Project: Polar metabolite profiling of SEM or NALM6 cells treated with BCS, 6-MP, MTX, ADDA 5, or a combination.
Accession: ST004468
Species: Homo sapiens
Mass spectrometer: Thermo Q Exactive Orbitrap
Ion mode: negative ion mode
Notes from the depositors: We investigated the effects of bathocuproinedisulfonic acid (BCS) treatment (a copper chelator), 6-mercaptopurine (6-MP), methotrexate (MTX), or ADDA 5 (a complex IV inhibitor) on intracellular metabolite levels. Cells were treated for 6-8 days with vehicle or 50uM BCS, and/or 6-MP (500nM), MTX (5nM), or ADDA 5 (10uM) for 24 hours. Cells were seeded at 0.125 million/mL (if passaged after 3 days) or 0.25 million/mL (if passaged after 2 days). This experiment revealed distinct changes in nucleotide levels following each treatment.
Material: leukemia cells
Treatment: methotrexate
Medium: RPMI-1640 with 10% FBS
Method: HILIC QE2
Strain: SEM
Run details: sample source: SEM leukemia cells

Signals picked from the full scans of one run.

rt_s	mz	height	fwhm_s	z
122	185.156	4.6e5	7	-
122	842.560	4.6e5	28	-
122	202.074	4.6e5	9	-
122	750.549	4.5e5	6	-
122	154.016	4.4e5	97	-
122	187.064	4.3e5	12	-
122	763.565	4.1e5	31	-
122	186.080	3.9e5	31	-
122	135.946	3.9e5	103	-
122	226.007	3.9e5	4	-
122	219.176	3.8e5	18	-
122	173.084	3.4e5	7	-
122	245.972	3.4e5	9	-
122	198.079	3.3e5	12	-
122	185.084	3.2e5	6	-
122	213.187	3.1e5	12	-
122	226.031	3.1e5	6	-
122	249.150	3.0e5	6	-
122	209.156	2.9e5	7	-
122	99.009	2.9e5	79	-
122	229.987	2.8e5	6	-
122	181.993	2.8e5	13	-
122	271.228	2.7e5	10	-
122	216.090	2.7e5	21	-
122	138.987	2.6e5	7	-
122	110.992	2.6e5	40	-
122	201.079	2.6e5	16	-
122	205.074	2.5e5	10	-
122	233.155	2.4e5	15	-
122	195.140	2.4e5	10	-
122	551.956	2.3e5	9	-
122	166.016	2.3e5	49	-
122	161.085	2.2e5	12	-
122	500.278	2.1e5	12	-
122	223.029	2.1e5	11	-
122	183.069	2.0e5	10	-
123	332.975	3.3e5	9	-
123	639.901	2.6e5	9	1
123	503.974	2.4e5	13	1
123	682.015	2.1e5	9	-
123	212.076	1.8e6	32	1
123	498.290	3.7e5	11	-
123	168.985	3.1e5	40	-
123	300.045	3.1e5	5	-
123	584.358	3.0e5	13	-
123	213.150	2.3e5	10	-
125	92.025	1.3e6	10	-
125	116.027	7.4e5	12	-
128	138.003	2.7e6	15	-
128	165.042	1.1e6	10	-
128	381.012	8.6e5	7	-
128	550.963	6.7e5	4	-
128	140.019	5.7e5	10	-
128	124.024	5.4e5	12	-
128	299.115	4.0e5	11	-
128	221.083	3.1e5	9	-
128	818.559	3.1e5	18	-
128	229.959	3.0e5	12	-
128	149.011	2.8e5	9	-
128	286.066	2.5e5	4	-
128	270.208	2.1e5	6	-
128	350.985	2.0e5	6	-
129	333.092	1.7e6	6	1
129	289.102	1.1e6	4	1
129	316.040	9.5e5	12	1
129	332.072	8.9e5	10	1
129	376.062	7.3e5	9	1
129	249.088	7.0e5	6	1
129	360.030	3.0e5	9	1
129	556.327	2.0e5	12	-
129	242.052	1.7e6	4	1
129	123.016	1.1e6	15	-
129	212.013	8.2e5	7	-
129	771.061	3.9e5	7	-
129	214.010	3.0e5	6	-
129	329.126	2.6e5	9	1
129	167.039	2.3e5	13	-
129	177.093	2.1e5	9	-
132	448.307	2.7e5	10	1
132	211.098	2.2e5	10	-
134	254.052	1.9e6	7	-
134	378.023	1.4e6	9	-
134	151.011	1.4e6	12	-
134	150.003	9.8e5	19	-
134	152.019	5.9e5	10	-
134	334.033	4.8e5	10	-
134	288.045	4.7e5	7	-
134	304.057	4.6e5	10	-
134	269.104	4.0e5	9	-
134	153.014	3.3e5	12	-
134	318.056	2.9e5	10	-
134	848.606	2.3e5	10	-
134	448.082	2.1e5	12	-
134	304.022	2.1e5	9	-
135	143.109	2.2e6	15	1
137	547.963	2.3e6	3	-
137	272.051	1.4e6	11	1
137	284.050	1.2e6	7	1
137	197.997	1.1e6	7	-
137	457.054	9.9e5	5	1
137	129.094	8.8e5	13	-
137	277.083	8.2e5	3	1
137	254.023	7.2e5	3	1
137	257.982	5.8e5	7	-
137	249.088	5.7e5	3	-
137	165.032	5.4e5	10	-
137	693.112	4.7e5	4	1
137	321.073	4.4e5	3	-
137	295.898	4.1e5	9	-
137	393.981	3.8e5	3	-
137	413.064	3.8e5	3	-
137	438.992	3.6e5	3	1
137	362.046	3.6e5	5	1
137	182.039	2.8e5	9	-
137	136.024	2.8e5	7	-
137	196.008	2.5e5	7	-
137	255.055	2.5e5	6	-
137	359.172	2.5e5	4	-
137	389.129	2.4e5	5	-
137	217.074	2.4e5	18	-
137	429.088	2.3e5	5	1
137	240.079	2.3e5	6	-
137	137.008	2.2e5	13	-
140	228.161	1.3e6	6	1
140	323.035	5.4e5	9	1
140	279.045	3.3e5	9	-
142	338.100	2.8e5	8	-
143	149.073	1.8e6	12	1
143	171.104	6.8e5	13	-
143	257.981	6.7e5	3	-
143	232.073	4.1e5	4	-
143	247.073	3.5e5	8	-
143	504.072	3.0e5	9	1
143	275.068	2.8e5	7	-
143	156.058	2.7e5	13	-
143	301.131	2.6e5	7	1
143	312.055	2.3e5	7	-
143	241.085	2.1e5	4	-
144	547.078	7.9e5	4	1
144	646.988	4.0e5	6	1
144	255.060	3.5e5	6	-
144	147.058	2.0e6	9	1
144	175.026	1.9e6	7	-
144	193.009	1.7e6	9	-
144	121.001	1.5e6	7	-
144	222.982	1.5e6	3	-
144	163.053	1.3e6	9	-
144	204.079	9.2e5	7	-
144	164.990	8.6e5	7	-
144	246.089	6.1e5	6	1
144	153.024	5.6e5	7	-
144	164.060	5.6e5	7	-
144	115.005	5.4e5	9	-
144	137.073	5.0e5	9	-
144	147.021	4.7e5	9	-
144	263.067	4.2e5	6	1
144	267.062	3.8e5	3	-
144	312.073	3.6e5	3	-
144	527.034	3.5e5	6	1
144	206.058	3.3e5	6	-
144	191.047	3.3e5	9	-
144	359.066	3.3e5	6	-
144	320.089	3.1e5	6	-
144	400.061	2.9e5	6	1
144	503.982	2.9e5	4	-
144	386.082	2.5e5	6	-
144	446.972	2.3e5	4	-
144	323.089	2.3e5	9	1
144	193.063	2.3e5	13	-
144	414.077	2.2e5	6	-
145	277.029	1.5e6	6	1
145	458.067	4.8e5	6	1
145	256.073	2.9e5	6	-
145	479.091	2.3e5	7	-
145	428.056	2.1e5	6	-
145	560.993	2.0e5	4	-
146	123.058	2.6e6	9	-
146	236.003	2.5e6	5	1
146	115.078	2.1e6	4	-
146	192.013	1.7e6	7	-
146	126.997	1.1e6	6	-
146	334.051	9.7e5	5	1
146	561.149	8.6e5	5	1
146	199.983	5.3e5	22	-
146	206.005	4.2e5	6	-
146	176.036	3.8e5	6	-
146	129.021	3.4e5	52	-
146	396.033	3.2e5	5	1
146	260.050	2.1e5	14	-
147	515.981	6.6e5	6	1
147	95.025	2.5e6	6	-
147	137.037	2.4e6	6	1
147	253.047	2.2e6	3	-
147	150.045	2.2e6	6	-
147	105.047	2.1e6	6	-
147	122.026	1.8e6	6	-
147	167.047	1.7e6	6	-
147	112.042	1.7e6	6	-
147	94.030	1.7e6	6	-
147	106.018	1.7e6	4	-
